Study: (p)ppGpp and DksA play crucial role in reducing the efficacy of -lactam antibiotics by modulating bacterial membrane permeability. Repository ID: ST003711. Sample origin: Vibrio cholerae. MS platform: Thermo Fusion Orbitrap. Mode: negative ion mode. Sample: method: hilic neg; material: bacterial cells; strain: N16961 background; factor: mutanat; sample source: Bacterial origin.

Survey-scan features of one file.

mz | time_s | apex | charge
388.9129 | 869 | 7.1e3 | -
127.0011 | 873 | 3.7e4 | -
532.8422 | 873 | 5.8e3 | -
254.9680 | 875 | 1.9e4 | -
143.0712 | 877 | 3.2e4 | -
444.8232 | 877 | 5.3e3 | -
98.0246 | 882 | 2.6e4 | -
127.0763 | 882 | 6.6e3 | -
129.0556 | 886 | 3.6e4 | -
143.9784 | 886 | 5.3e3 | -
604.7829 | 888 | 5.1e3 | -
176.9810 | 891 | 1.1e4 | -
506.8887 | 891 | 7.4e3 | -
202.0289 | 893 | 7.6e3 | -
127.0147 | 893 | 7.1e3 | -
141.0920 | 893 | 5.1e3 | -
75.0086 | 895 | 3.4e4 | -
556.8865 | 895 | 6.6e3 | -
99.0198 | 895 | 5.3e3 | -
98.9667 | 896 | 5.3e4 | -
134.0471 | 896 | 3.9e4 | -
191.0561 | 896 | 4.7e3 | -
460.7974 | 898 | 5.8e3 | -
96.9599 | 898 | 5.5e3 | -
135.0308 | 900 | 5.0e3 | -
130.9571 | 900 | 4.9e3 | -
127.0011 | 904 | 4.1e4 | -
180.8400 | 906 | 6.3e3 | -
102.9566 | 908 | 5.8e3 | -
524.7714 | 908 | 5.5e3 | -
169.0869 | 910 | 6.0e3 | -
434.8647 | 912 | 5.0e3 | -
101.0242 | 913 | 4.7e4 | -
396.8577 | 913 | 4.9e3 | -
115.0399 | 915 | 3.6e4 | -
299.0025 | 915 | 1.1e4 | -
468.8678 | 915 | 5.0e3 | -
120.9276 | 915 | 5.0e3 | -
232.8374 | 917 | 5.4e3 | -
123.0279 | 919 | 7.1e3 | -
